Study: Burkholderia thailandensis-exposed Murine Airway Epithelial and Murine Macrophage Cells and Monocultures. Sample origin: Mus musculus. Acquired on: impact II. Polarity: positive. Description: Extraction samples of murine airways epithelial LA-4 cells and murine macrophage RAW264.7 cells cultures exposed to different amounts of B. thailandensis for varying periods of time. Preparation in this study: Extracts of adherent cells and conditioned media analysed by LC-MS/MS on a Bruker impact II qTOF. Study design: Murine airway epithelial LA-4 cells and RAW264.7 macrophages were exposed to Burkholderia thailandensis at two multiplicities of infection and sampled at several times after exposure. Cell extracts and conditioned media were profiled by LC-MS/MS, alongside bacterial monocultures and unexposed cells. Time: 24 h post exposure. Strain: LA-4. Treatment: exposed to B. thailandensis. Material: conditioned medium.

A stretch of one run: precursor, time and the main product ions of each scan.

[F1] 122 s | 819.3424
819.3431	100
163.1073	67
176.0701	42
160.0423	41
289.1387	21
193.0971	18
335.1065	17
307.1498	8
217.0641	8
144.0643	6

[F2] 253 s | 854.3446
678.2911	100
147.0908	61
359.1006	48
353.1162	21

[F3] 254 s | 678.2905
147.0911	100
678.2902	50
359.1005	18
456.7219	4

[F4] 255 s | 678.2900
147.0910	100
678.2913	68
359.0994	21
456.7245	5
341.0913	2

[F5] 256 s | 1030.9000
678.2899	100
353.1157	84
359.1009	30
147.0910	14
309.1269	14
160.0417	12
997.4795	6
854.3427	5

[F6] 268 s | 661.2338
309.1263	100
174.0576	38
353.1158	13
128.0522	10
263.1205	8
177.1016	7
100.0384	2

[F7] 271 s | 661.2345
309.1263	100
174.0580	36
353.1161	14
128.0526	9
160.0422	8
177.1017	7
263.1209	7
136.0753	4

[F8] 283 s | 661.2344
309.1265	100
174.0580	45
353.1165	15
128.0525	11
160.0422	9
263.1216	8
177.1020	7
136.0753	5

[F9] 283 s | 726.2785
353.1162	100
253.1313	57
174.0583	51
375.0984	50
160.0422	49
309.1266	41
331.1091	22
116.0706	18
177.1019	11
100.0384	4

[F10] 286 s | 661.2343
309.1261	100
174.0577	37
353.1163	17
128.0523	9
160.0422	8
263.1206	7
177.1018	7
136.0751	4

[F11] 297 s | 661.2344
309.1263	100
174.0578	39
310.1294	16
353.1159	15
128.0524	11
160.0422	9
263.1210	8
177.1017	7
136.0752	4
311.1252	4

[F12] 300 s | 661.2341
309.1262	100
174.0578	39
310.1293	16
353.1161	15
128.0524	10
263.1208	7
177.1018	7
160.0423	7
136.0753	4
311.1247	4
